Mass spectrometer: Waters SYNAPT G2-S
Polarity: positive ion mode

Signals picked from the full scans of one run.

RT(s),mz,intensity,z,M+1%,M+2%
191,151.112,1.6e3,-,-,-
191,479.166,1.5e3,-,-,-
191,337.108,1.4e3,-,-,-
191,219.065,1.2e3,-,-,-
191,473.052,1.0e3,-,-,-
191,137.060,1.0e3,-,-,-
191,234.148,8.9e2,-,-,-
191,472.045,4.8e2,-,-,-
191,245.044,4.3e2,-,-,-
192,285.113,4.5e3,-,-,-
192,269.136,2.7e3,-,-,-
192,503.124,1.3e3,-,-,-
192,105.070,1.1e3,-,-,-
192,425.141,9.8e2,-,-,-
192,573.086,9.1e2,-,-,-
192,503.086,9.0e2,-,-,-
192,211.133,8.8e2,-,-,-
192,517.111,5.7e2,-,-,-
192,199.021,5.2e2,-,-,-
193,240.160,3.4e3,-,-,-
193,259.097,1.9e3,-,-,-
193,165.127,8.4e2,-,-,-
193,452.154,7.4e2,-,-,-
193,463.096,5.8e2,-,-,-
194,163.112,7.1e3,-,-,-
194,121.101,4.2e3,-,-,-
194,260.126,4.1e3,-,-,-
194,191.143,3.0e3,-,-,-
194,135.117,2.6e3,-,-,-
194,294.110,2.0e3,-,-,-
194,209.154,1.5e3,-,-,-
194,119.086,1.2e3,-,-,-
194,173.133,1.2e3,-,-,-
194,145.101,1.2e3,-,-,-
194,262.162,1.1e3,-,-,-
194,109.065,9.0e2,-,-,-
194,311.113,4.9e2,-,-,-
194,123.081,4.8e2,-,-,-
196,357.188,2.2e3,-,-,-
196,287.055,1.9e3,-,-,-
